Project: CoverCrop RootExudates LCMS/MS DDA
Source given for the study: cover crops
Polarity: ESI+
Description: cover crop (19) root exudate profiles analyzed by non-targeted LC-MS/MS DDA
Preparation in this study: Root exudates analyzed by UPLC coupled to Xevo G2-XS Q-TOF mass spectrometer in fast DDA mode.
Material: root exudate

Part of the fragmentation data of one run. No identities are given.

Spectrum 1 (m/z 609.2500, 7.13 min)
tall [above 20% of base peak]	195.1315; 195.1511; 206.1331; 211.1558; 347.1173; 355.1588; 381.1346; 381.1487; 400.1606; 456.1454; 460.2390; 461.1570; 492.1631; 495.4066; 497.1694; 522.2006; 540.2243; 551.2074; 564.3880; 581.8876; 591.3896; 592.2401

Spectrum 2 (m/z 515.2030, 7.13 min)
tall [above 20% of base peak]	149.0323; 187.0438; 197.1631; 210.1524; 229.1458; 243.1241; 245.1748; 271.1555; 275.0818; 279.2164; 321.1237; 326.1941; 337.9382; 353.2120; 377.1392; 377.1970; 389.2097; 426.1257; 426.2227; 470.2071; 485.1492; 507.2698

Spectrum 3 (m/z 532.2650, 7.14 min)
tall [above 20% of base peak]	83.0867; 89.0602; 99.0489; 129.0919; 131.1161; 144.0683; 209.1160; 231.0865; 246.1320; 266.7078; 271.1294; 282.2083; 326.1005; 336.0946; 349.2631; 390.7825; 399.3541; 403.2315; 475.0967; 481.2671; 490.3464; 491.1974

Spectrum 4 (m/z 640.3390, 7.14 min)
tall [above 20% of base peak]	141.0909; 144.0761; 150.0298; 176.1063; 263.0959; 365.9921; 380.6754; 411.7827; 430.7308; 478.2029; 479.2790; 512.9480; 533.2725; 535.3055; 559.1378; 579.2451; 595.8467; 600.0570; 611.8276; 631.3539; 631.8372; 632.3721

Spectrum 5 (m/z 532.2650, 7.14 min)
tall [above 20% of base peak]	117.0511; 196.8693; 214.0388; 313.1302; 321.0689; 340.1698; 345.2144; 369.6780; 393.2258; 446.2034
medium [5-20%]	246.1225; 249.1830; 278.1469; 315.1628; 424.0119; 440.9401; 464.2788; 489.2935; 490.7291; 494.2659; 496.3727; 516.2846

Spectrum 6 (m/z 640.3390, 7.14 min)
tall [above 20% of base peak]	259.0858; 261.1195; 265.1069; 317.2481; 321.0392; 369.0775; 509.2539; 518.0880; 549.4077; 551.6852; 554.8966; 577.2308; 599.1193; 599.2018; 601.3088; 608.1574; 612.8319; 618.7880; 619.3401; 631.3446; 631.8095; 634.7781

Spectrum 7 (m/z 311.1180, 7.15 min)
tall [above 20% of base peak]	70.0709; 93.0691; 114.0914; 125.0978; 151.1544; 162.0500; 181.0864; 201.0667; 207.0598; 214.1590; 219.1063; 220.0659; 223.0884; 229.1097; 236.1044; 236.1789; 238.0076; 242.1796; 248.0834; 254.1152; 259.3099; 294.1774

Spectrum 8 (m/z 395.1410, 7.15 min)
tall [above 20% of base peak]	109.1056; 239.2115; 255.1090; 309.1190; 377.0960
medium [5-20%]	103.0552; 135.0766; 140.1080; 144.0975; 157.1251; 189.0893; 189.1011; 194.1217; 211.1115; 225.1160; 240.2114; 240.2214; 272.1132; 310.1124; 334.2554; 355.1502; 361.1246

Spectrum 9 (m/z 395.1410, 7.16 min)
tall [above 20% of base peak]	140.1077; 189.0922; 210.1581; 239.2094; 239.2204; 240.2210; 240.2299; 247.1157; 255.1082; 255.1193; 309.1180; 309.1353; 355.1846; 377.1103
medium [5-20%]	123.0796; 131.0814; 147.1265; 157.1326; 183.0893; 223.0634; 255.0946; 284.2297

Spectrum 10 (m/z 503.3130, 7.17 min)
tall [above 20% of base peak]	233.1531; 439.3118; 457.3321; 458.3373
medium [5-20%]	86.0997; 119.0891; 121.0996; 161.1027; 187.1579; 188.1508; 189.1634; 191.1505; 205.1582; 223.1688; 251.1683; 334.2203; 355.3114; 421.3137; 439.2890; 439.3329; 440.3268; 457.3023

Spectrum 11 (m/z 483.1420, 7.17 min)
tall [above 20% of base peak]	54.8932; 281.0810; 419.1523; 420.1466
medium [5-20%]	135.0801; 184.2121; 196.0741; 201.0265; 211.0921; 217.1317; 225.1142; 267.1234; 281.1422; 283.0913; 318.1823; 376.1760; 379.0841; 391.1579; 392.2572; 440.2269; 447.7276; 483.1465

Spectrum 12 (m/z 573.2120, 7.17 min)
tall [above 20% of base peak]	147.0491; 171.0426; 287.1240; 302.1689; 318.2059; 341.6713; 395.1669; 406.2694; 430.9469; 447.4312; 471.1658; 496.9914; 502.0867; 527.1343; 536.7003; 544.2966; 556.3676; 564.2856; 564.3185
medium [5-20%]	160.0973; 191.1100; 502.1468

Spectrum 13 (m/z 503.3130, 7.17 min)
tall [above 20% of base peak]	457.3334
medium [5-20%]	161.0983; 163.0753; 173.1309; 177.1670; 187.1520; 188.1596; 205.1629; 215.1436; 233.1570; 251.1757; 284.2339; 421.2944; 439.2884; 439.3221; 458.3376
short [below 5%]	121.1074; 145.0973; 233.1436; 422.2000; 440.3258; 458.3511

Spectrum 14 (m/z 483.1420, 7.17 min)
tall [above 20% of base peak]	114.1016; 135.0862; 165.0672; 189.0667; 211.0978; 213.0770; 242.1085; 261.1271; 267.1232; 281.0812; 281.0931; 281.1397; 293.0945; 294.1573; 295.1504; 301.0295; 305.1653; 373.1941; 391.1671; 419.1488; 420.1523; 433.7073

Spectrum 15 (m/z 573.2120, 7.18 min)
tall [above 20% of base peak]	113.1180; 121.1040; 161.0222; 180.1167; 242.1538; 255.0798; 314.1821; 341.1128; 366.1418; 369.2265; 382.1006; 387.1474; 408.3032; 444.2035; 448.1001; 454.2242; 464.2079; 476.1046; 513.2487; 528.1467; 544.2995; 555.2795

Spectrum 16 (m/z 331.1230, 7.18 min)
tall [above 20% of base peak]	123.0791; 126.9997; 137.0924; 140.1143; 149.0209; 166.1224; 198.1207; 199.2243; 203.0735; 205.1463; 215.0519; 224.1413; 225.1494; 232.0915; 250.1604; 255.2045; 267.0919; 280.1944; 286.1935; 286.2242; 291.1655; 314.2848

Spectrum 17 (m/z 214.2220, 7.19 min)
tall [above 20% of base peak]	57.0727; 62.0255; 85.1026; 85.1082; 91.0502; 115.0528; 131.9269; 132.9379; 134.0090; 174.0926
medium [5-20%]	57.0680; 71.0850; 79.0553; 82.9788; 84.9988; 90.0376; 93.0718; 95.0864; 144.0822; 147.1233; 160.1151; 184.1021

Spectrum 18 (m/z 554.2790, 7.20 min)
tall [above 20% of base peak]	99.0460; 133.0863; 135.0796; 166.0853; 207.0699; 229.0497; 229.0615; 251.1295; 299.1210; 299.1373; 300.1839; 311.1292; 329.1843; 387.2074; 393.2118; 395.2741; 455.1620; 473.1589; 490.2360; 513.1671; 547.8583
medium [5-20%]	204.0638

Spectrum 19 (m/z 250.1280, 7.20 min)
tall [above 20% of base peak]	235.1408; 236.1414
medium [5-20%]	69.0693; 91.0549; 120.0850; 135.0852; 142.0854; 145.1004; 165.0667; 174.0039; 194.0779; 194.1000; 194.1077; 196.1169; 206.0961; 220.0775; 220.1084; 221.1212; 222.1262; 223.1279; 234.1290; 236.0503

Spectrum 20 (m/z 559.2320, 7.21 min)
tall [above 20% of base peak]	59.0536; 165.0942; 202.1293; 261.1313; 279.1275; 287.1602; 306.2459; 320.1248; 320.2116; 359.2798; 377.1581; 398.0434; 400.1519; 422.0054; 431.1410; 440.8701; 441.2534; 456.3267; 505.2243; 517.2758; 519.7512; 537.3500

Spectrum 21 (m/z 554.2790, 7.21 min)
tall [above 20% of base peak]	121.0717; 125.0991; 133.0863; 133.0922; 210.1102; 224.1120; 229.0468; 229.0589; 230.0601; 269.1007; 269.1131; 286.1902; 299.1356; 328.2040; 409.2343; 425.2327; 459.1610; 473.2446; 495.2895; 513.2961; 514.1680; 519.2908

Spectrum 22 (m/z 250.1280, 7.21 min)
tall [above 20% of base peak]	79.0593; 81.0706; 109.0694; 121.1070; 125.0361; 127.0068; 131.0819; 132.0787; 135.0807; 164.0606; 175.0532; 180.0640; 201.1721; 204.0857; 206.0977; 210.0571; 220.1150; 222.1256; 234.1311; 235.1347; 236.1468
medium [5-20%]	221.1165

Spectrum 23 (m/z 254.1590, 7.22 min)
tall [above 20% of base peak]	79.0598; 93.0768; 122.0989; 125.0220; 167.1415; 172.1087; 185.1179; 185.1286; 210.1242; 210.1317; 211.1314; 211.1436; 212.0544; 212.0656; 213.0630; 214.2509; 225.1525; 226.0661; 226.0744
medium [5-20%]	129.0745; 172.0196; 196.1187

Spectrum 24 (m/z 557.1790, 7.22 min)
tall [above 20% of base peak]	99.0467; 112.1139; 187.0937; 187.1379; 212.9788; 232.1591; 278.0954; 325.1411; 363.1183; 377.1100; 398.0965; 408.2325; 414.3150; 435.1741; 440.6682; 442.7402; 453.2183; 468.1614; 484.4109; 515.2771; 535.2993; 553.3451

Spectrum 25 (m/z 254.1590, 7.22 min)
tall [above 20% of base peak]	119.0911; 125.0231; 172.1184; 179.0983; 181.0912; 184.1127; 185.1221; 186.1272; 196.1093; 198.1368; 209.1271; 210.1273; 211.1337; 211.1443; 212.0497; 212.0594; 224.0659; 224.1426; 226.0701; 226.1530; 227.0795; 239.1702

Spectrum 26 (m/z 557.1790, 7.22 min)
tall [above 20% of base peak]	169.1208; 179.1441; 194.0341; 224.1135; 239.1035; 265.1104; 265.1173; 289.1422; 330.8209; 333.1878; 388.7084; 411.1134; 416.1196; 416.2956; 426.1142; 454.3051; 481.2244; 486.1867; 491.7074; 495.3471; 520.1923; 528.2617

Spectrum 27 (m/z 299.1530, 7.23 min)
tall [above 20% of base peak]	96.0899; 130.0604; 137.0991; 161.1181; 171.1351; 174.9216; 180.1466; 183.0850; 198.0406; 198.1312; 206.1611; 217.1323; 240.1795; 247.9580; 254.1871; 256.2119; 257.1245; 257.2183; 270.2200; 270.2346; 282.2205; 282.2393

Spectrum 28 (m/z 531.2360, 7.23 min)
tall [above 20% of base peak]	127.1210; 225.0769; 226.1900; 228.1288; 230.2189; 277.2410; 352.1953; 373.1449; 401.1672; 405.3275; 409.2270; 415.2142; 421.2375; 433.1561; 445.1124; 457.1323; 457.7493; 491.2447; 491.7510; 495.2493; 502.7707; 515.2055

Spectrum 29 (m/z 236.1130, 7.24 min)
tall [above 20% of base peak]	221.1210; 222.1257
medium [5-20%]	205.0995; 206.0950; 207.1015; 208.1087
short [below 5%]	150.0664; 220.1173; 234.1283

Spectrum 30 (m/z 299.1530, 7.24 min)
tall [above 20% of base peak]	81.0727; 93.0712; 98.9787; 123.0901; 135.0804; 145.1073; 159.0987; 183.1006; 197.1358; 197.9549; 200.1404; 211.1370; 212.1458; 214.1636; 222.1278; 225.1317; 228.1770; 236.1406; 264.1822; 265.0248; 271.2301; 284.1208

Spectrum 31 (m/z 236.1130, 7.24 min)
tall [above 20% of base peak]	221.1213
medium [5-20%]	121.1054; 206.1040; 222.1183; 222.1288
short [below 5%]	178.1604; 208.1145; 220.1143

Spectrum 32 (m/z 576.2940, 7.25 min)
tall [above 20% of base peak]	196.1064; 226.1084; 251.1007; 255.1791; 287.1335; 361.1356; 362.1400; 404.2054; 409.0123; 416.9388; 429.2638; 434.2185; 459.7357; 462.1850; 483.3746; 484.2126; 495.2064; 515.2951; 518.2502; 525.2774; 527.8234; 538.7224

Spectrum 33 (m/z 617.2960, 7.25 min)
tall [above 20% of base peak]	171.1018; 181.1068; 189.1024; 205.1913; 208.0871; 229.1409; 259.0963; 368.2188; 382.1410; 389.1844; 405.0530; 416.1678; 458.2954; 537.1539; 553.2919; 554.3134; 560.2510; 581.1860; 588.2878; 599.1468; 603.3138; 609.3242

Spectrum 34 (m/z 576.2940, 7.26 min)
tall [above 20% of base peak]	265.1171; 301.0842; 316.1537; 345.2366; 351.1906; 387.2361; 393.1982; 417.2244; 422.2155; 443.2975; 450.4203; 459.1523; 462.7423; 495.2892; 512.9982; 531.7709; 535.2859; 537.1516; 540.4536; 542.2042; 545.2039; 568.2926

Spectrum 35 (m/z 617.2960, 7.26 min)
tall [above 20% of base peak]	497.2650; 617.2907
medium [5-20%]	87.0402; 124.0756; 133.0873; 159.1197; 173.0631; 268.2242; 299.0829; 340.0794; 438.2935; 447.2256; 466.1224; 518.7698; 519.3358; 545.2990; 551.0201; 559.2151; 568.3079; 577.2862; 577.3099; 585.7766

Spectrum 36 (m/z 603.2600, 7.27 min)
tall [above 20% of base peak]	603.2651
medium [5-20%]	149.0323; 208.0806; 372.2172; 384.6884; 441.2231; 475.3951; 507.2248; 523.2415; 554.8414; 561.3021
short [below 5%]	159.1156; 177.1029; 271.1368; 355.0922; 382.6862; 512.8404; 525.2521; 557.3121; 571.3109; 578.4609; 595.7941

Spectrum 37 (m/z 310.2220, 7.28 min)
tall [above 20% of base peak]	84.9657; 85.0304; 85.0727; 95.0842; 105.0723; 107.0868; 113.1216; 138.0553; 147.1118; 151.0801; 157.1308; 177.9932; 179.1618; 181.1017; 183.0620; 211.0935; 222.1215; 228.1803; 229.1768; 243.2080; 267.1926; 269.1591

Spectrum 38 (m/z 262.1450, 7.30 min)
tall [above 20% of base peak]	93.0695; 107.0843; 109.0519; 121.0163; 124.0810; 134.1029; 148.1136; 151.1376; 152.1114; 156.0829; 160.1127; 162.0938; 163.0165; 171.0710; 204.1354; 218.1140; 246.1238; 246.1332; 247.1205; 247.1293; 247.1416; 262.1451

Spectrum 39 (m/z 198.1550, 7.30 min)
tall [above 20% of base peak]	74.0615; 116.1070; 116.1144
medium [5-20%]	83.0841; 88.0770; 91.0506; 99.0832; 116.9737; 117.1183; 182.1030; 183.1046
short [below 5%]	117.0317; 128.0680; 143.0755; 154.0694

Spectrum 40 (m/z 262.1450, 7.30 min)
tall [above 20% of base peak]	135.0464; 139.0130; 147.1229; 148.0868; 152.1120; 153.1846; 158.1169; 176.0603; 177.1006; 203.1275; 206.0682; 206.0941; 220.1078; 232.1050; 235.1047; 245.1131; 246.1083; 246.1230; 247.1300; 262.1420
medium [5-20%]	191.0878; 203.9225

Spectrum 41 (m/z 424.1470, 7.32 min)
tall [above 20% of base peak]	299.0953; 380.1690; 380.1862; 381.1893
medium [5-20%]	109.0743; 112.1140; 150.1363; 193.1574; 209.0795; 277.1535; 305.0975; 308.2951; 321.2293; 325.1613; 328.0782; 336.1962; 336.2142; 337.2091; 343.0879; 343.1051; 348.2143; 407.0952

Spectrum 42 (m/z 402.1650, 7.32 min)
tall [above 20% of base peak]	121.0286; 259.0977
medium [5-20%]	121.0664; 213.0911; 241.0873; 260.1008

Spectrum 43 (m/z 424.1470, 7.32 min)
tall [above 20% of base peak]	299.0881; 380.1852
medium [5-20%]	95.0852; 284.1639; 299.0997; 300.0940; 336.1950; 343.0921; 343.1028; 380.2169; 381.1872; 384.1308
short [below 5%]	242.0911; 247.0741; 344.7460; 369.2073; 381.1987

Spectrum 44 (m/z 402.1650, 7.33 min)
tall [above 20% of base peak]	121.0293; 259.0957
medium [5-20%]	121.0632; 213.0929; 241.0857; 260.1100
short [below 5%]	123.0447; 165.0551

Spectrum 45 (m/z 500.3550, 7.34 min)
tall [above 20% of base peak]	117.0919; 138.0943; 152.1091; 175.1330; 262.1884; 337.0803; 354.2243
medium [5-20%]	59.0518; 99.0848; 115.0780; 175.1449; 233.1772; 238.1798; 251.1820; 256.1890; 268.1382; 365.0631; 378.0994; 378.1199; 383.1682; 390.2186; 425.3117

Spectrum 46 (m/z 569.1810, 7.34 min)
tall [above 20% of base peak]	207.0632; 265.1074; 305.1001; 345.1326
medium [5-20%]	149.0254; 198.0969; 208.0729; 247.0531; 266.1179; 363.1454; 453.1140; 472.2788; 511.1711; 528.3433
short [below 5%]	324.1542; 415.2394; 453.1325; 537.3481

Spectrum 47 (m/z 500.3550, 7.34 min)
tall [above 20% of base peak]	117.0916; 233.1749; 337.0692; 337.0859
medium [5-20%]	99.0816; 118.1001; 124.1162; 157.1266; 175.1266; 175.1341; 175.1409; 198.9828; 229.0563; 231.1211; 246.0905; 252.1896; 262.1721; 363.6867; 378.1022; 378.1169; 389.2560; 459.1889

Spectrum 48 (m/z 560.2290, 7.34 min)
tall [above 20% of base peak]	265.1118; 531.2819
medium [5-20%]	83.0896; 114.0897; 207.0695; 266.1167; 269.1299; 273.1458; 283.2199; 294.2375; 296.1378; 296.1602; 310.1185; 345.1471; 372.1821; 374.1822; 399.2105; 400.6937; 419.1415; 435.3046; 450.7801; 484.2035

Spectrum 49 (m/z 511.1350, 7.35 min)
tall [above 20% of base peak]	265.1080
medium [5-20%]	207.0668; 266.1118; 453.1143

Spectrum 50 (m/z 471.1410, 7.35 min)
tall [above 20% of base peak]	149.0242; 189.0550; 207.0657; 297.0401; 355.0816
medium [5-20%]	190.0618; 208.0695; 247.0981; 265.1106; 298.0424; 339.0900; 356.0865; 413.1291
short [below 5%]	121.0308; 150.0285

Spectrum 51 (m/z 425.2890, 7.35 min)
tall [above 20% of base peak]	343.2385
medium [5-20%]	101.0632; 344.2402
short [below 5%]	344.2519

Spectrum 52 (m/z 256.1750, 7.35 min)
tall [above 20% of base peak]	185.1206; 199.1310; 199.1432; 213.1573; 227.1681
medium [5-20%]	111.0625; 123.0803; 158.1078; 170.1022; 171.1069; 186.1234; 186.1332; 198.1250; 200.1404; 200.1556; 213.1470; 214.0245; 214.1565; 238.1622; 239.1648; 241.1837; 256.1755

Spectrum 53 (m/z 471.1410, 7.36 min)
tall [above 20% of base peak]	149.0237; 189.0553; 207.0658; 297.0399; 355.0816
medium [5-20%]	190.0595; 208.0696; 247.0962; 265.1092; 298.0445; 339.0868; 356.0851; 413.1271
short [below 5%]	414.1256

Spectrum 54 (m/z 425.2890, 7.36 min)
tall [above 20% of base peak]	343.2392
medium [5-20%]	101.0630; 300.1878; 344.2509; 425.2876
short [below 5%]	343.2061; 375.2095

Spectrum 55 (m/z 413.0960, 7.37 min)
tall [above 20% of base peak]	149.0240; 189.0565; 297.0406; 355.0809
medium [5-20%]	207.0630; 207.0740; 298.0408; 356.0833
short [below 5%]	281.0488

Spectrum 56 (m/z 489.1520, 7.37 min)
tall [above 20% of base peak]	149.0215; 189.0541; 207.0655; 265.1070; 297.0402; 355.0813; 413.1259
medium [5-20%]	149.0278; 208.0675; 247.0962; 266.1109; 339.0891; 355.1022; 356.0868; 414.1335
short [below 5%]	247.1032; 471.1693

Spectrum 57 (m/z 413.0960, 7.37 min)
tall [above 20% of base peak]	149.0253; 189.0569; 207.0655; 297.0411; 355.0816
medium [5-20%]	150.0280; 190.0623; 298.0466; 356.0879
short [below 5%]	210.1185

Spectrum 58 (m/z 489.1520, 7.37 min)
tall [above 20% of base peak]	149.0238; 189.0514; 189.0623; 207.0649; 265.1077; 297.0412; 355.0853
medium [5-20%]	247.0985; 298.0372; 355.0696; 356.0894; 413.1195; 413.1335; 471.1647

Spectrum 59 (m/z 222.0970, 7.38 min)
tall [above 20% of base peak]	207.1045
medium [5-20%]	81.0719; 99.9330; 109.1109; 119.0885; 165.0688; 165.0786; 166.0826; 179.0826; 179.0959; 190.0606; 191.0746; 192.0835; 206.0984; 206.1046; 208.1128
short [below 5%]	96.0381; 97.0669; 123.0088; 140.9583; 205.0873; 220.1294

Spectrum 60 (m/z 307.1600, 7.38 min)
tall [above 20% of base peak]	99.0777; 109.0583; 125.1044; 128.0665; 129.0661; 133.0916; 149.0264; 173.0585; 179.1654; 181.0985; 190.1667; 201.0751; 201.1633; 204.0822; 216.0975; 225.0766; 230.1934; 237.0965; 262.1324; 264.1722; 266.1834; 278.1916

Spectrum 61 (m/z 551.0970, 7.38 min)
tall [above 20% of base peak]	179.0314; 207.0580; 207.0688; 229.0480; 413.1173; 511.1602
medium [5-20%]	109.0662; 150.0313; 171.0104; 172.0154; 173.1354; 286.9329; 289.2684; 297.0892; 345.1814; 385.0925; 389.0801; 414.1349; 424.0764; 446.2372; 468.7761; 511.0197

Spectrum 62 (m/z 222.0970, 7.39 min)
tall [above 20% of base peak]	206.1011; 207.1048; 208.1095
medium [5-20%]	81.0746; 91.0535; 117.0670; 120.0835; 165.0740; 166.0779; 179.0847; 179.0938; 180.0983; 194.0930; 194.1089; 206.0906; 208.1028
short [below 5%]	79.0535; 100.9390

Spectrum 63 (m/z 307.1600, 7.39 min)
tall [above 20% of base peak]	77.0368; 81.0405; 97.1008; 115.0641; 118.0675; 119.0879; 129.0281; 153.0898; 178.1599; 184.8868; 199.1451; 208.0983; 220.9239; 224.1390; 225.0872; 226.0969; 236.1439; 247.1385; 252.0544; 261.1273; 279.0935; 293.2324
